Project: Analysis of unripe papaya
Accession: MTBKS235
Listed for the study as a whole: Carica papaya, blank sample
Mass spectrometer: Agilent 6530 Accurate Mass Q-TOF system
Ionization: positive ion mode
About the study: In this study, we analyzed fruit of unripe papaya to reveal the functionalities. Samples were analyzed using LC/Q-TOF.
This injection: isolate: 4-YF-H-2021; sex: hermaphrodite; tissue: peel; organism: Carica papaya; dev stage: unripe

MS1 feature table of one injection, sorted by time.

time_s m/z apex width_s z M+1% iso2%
236 89.940 1.6e3 24 - - -
236 98.981 2.3e3 15 - - -
237 126.964 1.1e3 2 - - -
239 186.962 1.5e3 1 - - -
239 176.930 1.5e3 4 - - -
240 131.930 1.5e3 9 - - -
240 140.954 2.5e3 32 - - -
240 191.954 1.2e3 2 - - -
240 139.963 1.5e3 2 - - -
241 176.928 1.5e3 4 - - -
241 100.932 1.2e3 2 - - -
242 154.966 1.4e3 3 - - -
243 156.970 1.3e3 1 - - -
243 172.970 1.1e3 4 - - -
244 89.940 1.4e3 9 - - -
244 122.053 2.6e3 13 - - -
244 114.982 2.1e3 12 - - -
245 100.934 1.2e3 1 - - -
245 172.977 1.1e3 2 - - -
245 70.958 1.2e3 26 - - -
246 186.961 1.4e3 2 - - -
246 694.140 1.3e3 7 - - -
247 249.995 1.5e3 12 - - -
247 200.000 2.1e3 28 - - -
247 186.959 2.1e3 10 - - -
247 172.974 1.5e3 6 - - -
247 159.968 1.4e3 11 - - -
248 149.046 1.3e3 2 - - -
248 142.962 1.8e3 10 - - -
250 100.934 1.2e3 3 - - -
250 139.965 1.7e3 6 - - -
250 154.966 1.3e3 4 - - -
250 133.066 1.1e3 5 - - -
252 114.982 1.5e3 21 - - -
252 131.930 1.4e3 13 - - -
253 116.066 1.1e3 5 - - -
253 249.994 1.4e3 2 - - -
253 156.971 1.3e3 6 - - -
254 100.934 1.5e3 11 - - -
255 176.931 1.5e3 2 - - -
255 252.120 1.4e3 2 - - -
256 142.963 1.9e3 8 - - -
256 271.139 1.2e3 4 - - -
257 109.944 1.2e3 16 - - -
258 131.929 1.3e3 13 - - -
258 252.123 1.7e3 9 - - -
259 200.000 1.5e3 3 - - -
259 112.957 2.0e3 49 - - -
259 77.501 1.4e3 11 - - -
259 959.965 1.6e3 21 - - -
260 200.002 1.6e3 2 - - -
260 129.968 1.2e3 14 - - -
260 116.980 1.1e3 3 - - -
261 249.997 1.3e3 7 - - -
261 154.997 1.2e3 3 - - -
261 131.933 1.4e3 3 - - -
261 149.044 1.2e3 6 - - -
262 139.966 1.2e3 2 - - -
262 126.967 1.2e3 10 - - -
262 186.961 1.4e3 6 - - -
263 98.981 2.1e3 20 - - -
264 77.502 1.2e3 2 - - -
264 186.959 1.8e3 7 - - -
264 139.963 1.3e3 1 - - -
264 172.975 1.4e3 4 - - -
265 176.930 1.8e3 22 - - -
265 143.960 1.2e3 10 - - -
266 223.071 1.2e3 8 - - -
266 176.932 1.6e3 1 - - -
266 159.966 1.5e3 2 - - -
267 133.068 1.2e3 11 - - -
268 159.969 1.3e3 1 - - -
268 122.053 2.6e3 5 - - -
269 149.044 1.3e3 11 - - -
269 139.965 1.8e3 9 - - -
269 142.962 1.8e3 13 - - -
269 172.970 1.3e3 2 - - -
269 156.967 1.2e3 3 - - -
270 159.967 1.3e3 4 - - -
270 182.982 2.9e3 44 - - -
271 959.963 1.6e3 21 - - -
271 131.931 1.1e3 3 - - -
272 249.993 1.6e3 2 - - -
272 172.974 1.4e3 4 - - -
272 199.999 2.1e3 24 - - -
272 114.982 1.4e3 4 - - -
272 99.926 1.2e3 7 - - -
272 113.964 2.3e3 54 - - -
272 143.961 1.3e3 3 - - -
274 100.934 1.2e3 7 - - -
276 112.957 1.7e3 8 - - -
276 143.958 1.3e3 4 - - -
277 182.981 2.9e3 3 - - -
277 122.053 2.3e3 21 - - -
277 98.981 2.0e3 7 - - -
277 191.954 1.2e3 13 - - -
278 272.185 2.5e3 13 - - -
278 139.966 1.4e3 9 - - -
280 270.134 2.0e3 8 - - -
282 142.964 1.3e3 3 - - -
282 126.966 1.2e3 4 - - -
283 109.944 1.2e3 26 - - -
283 98.982 1.7e3 7 - - -
284 111.983 1.6e3 23 - - -
284 100.935 1.2e3 1 - - -
284 172.973 1.2e3 2 - - -
285 249.995 1.6e3 22 - - -
287 100.935 1.1e3 2 - - -
287 98.979 1.6e3 5 - - -
287 139.965 1.4e3 4 - - -
287 121.137 1.2e3 2 - - -
288 112.957 1.9e3 62 - - -
288 159.968 1.3e3 23 - - -
289 156.968 1.2e3 10 - - -
289 140.955 2.4e3 87 - - -
290 176.929 2.0e3 29 - - -
291 114.982 1.7e3 50 - - -
291 139.966 1.6e3 10 - - -
291 182.983 2.9e3 26 - - -
291 149.044 1.8e3 3 - - -
291 186.964 1.7e3 2 - - -
292 232.980 2.8e3 59 - - -
292 959.965 1.6e3 21 - - -
292 172.974 1.4e3 4 - - -
293 191.954 1.4e3 24 - - -
293 156.973 1.2e3 2 - - -
293 131.929 1.4e3 3 - - -
294 130.005 1.1e3 3 - - -
295 249.996 1.5e3 5 - - -
295 172.970 1.2e3 1 - - -
296 186.957 1.6e3 1 - - -
297 89.940 1.2e3 7 - - -
297 176.023 1.2e3 2 - - -
297 186.962 1.7e3 4 - - -
298 70.958 1.4e3 6 - - -
299 122.053 2.7e3 21 - - -
299 186.958 1.8e3 4 - - -
300 186.962 1.7e3 1 - - -
302 159.968 1.1e3 4 - - -
302 139.966 1.5e3 8 - - -
303 249.994 1.5e3 8 - - -
303 98.982 1.7e3 12 - - -
303 199.999 1.6e3 8 - - -
305 172.974 1.3e3 5 - - -
306 133.067 1.4e3 22 - - -
307 142.963 2.1e3 34 - - -
307 176.930 1.9e3 19 - - -
307 98.978 1.4e3 5 - - -
307 175.016 1.2e3 2 - - -
307 100.935 1.1e3 2 - - -
308 186.959 1.9e3 5 - - -
308 249.997 1.5e3 6 - - -
311 159.967 1.4e3 8 - - -
312 200.001 2.0e3 3 - - -
312 172.975 1.5e3 6 - - -
312 142.959 1.9e3 1 - - -
312 156.970 1.3e3 9 - - -
312 98.978 1.6e3 4 - - -
312 199.997 1.5e3 1 - - -
313 176.928 1.7e3 2 - - -
313 143.959 1.4e3 15 - - -
313 149.044 2.0e3 2 - - -
313 186.960 1.7e3 5 - - -
314 142.962 1.6e3 10 - - -
314 139.968 1.3e3 1 - - -
315 176.931 1.9e3 10 - - -
315 116.977 1.2e3 7 - - -
316 191.955 1.5e3 11 - - -
317 111.984 1.5e3 26 - - -
317 139.966 1.3e3 6 - - -
317 172.974 1.2e3 3 - - -
318 121.139 1.4e3 6 - - -
318 98.978 1.4e3 3 - - -
319 270.133 1.8e3 34 - - -
319 100.935 1.4e3 12 - - -
319 112.959 1.2e3 2 - - -
322 98.981 1.4e3 2 - - -
322 182.982 2.8e3 26 - - -
323 121.138 1.4e3 8 - - -
323 149.044 1.2e3 7 - - -
323 139.965 1.6e3 8 - - -
324 694.140 1.2e3 11 - - -
324 172.970 1.2e3 2 - - -
324 959.964 1.7e3 20 - - -
325 98.982 2.1e3 4 - - -
325 186.961 1.4e3 5 - - -
326 249.994 1.7e3 21 - - -
327 131.930 1.4e3 28 - - -
327 156.971 1.2e3 1 - - -
328 156.968 1.4e3 3 - - -
329 310.128 1.4e3 12 - - -
329 186.964 1.7e3 5 - - -
329 114.980 1.3e3 3 - - -
330 176.930 2.4e3 62 - - -
331 694.141 1.2e3 8 - - -
332 89.940 1.2e3 16 - - -
332 156.969 1.2e3 1 - - -
332 329.141 1.2e3 4 - - -
333 131.931 1.3e3 5 - - -
333 139.964 1.6e3 8 - - -
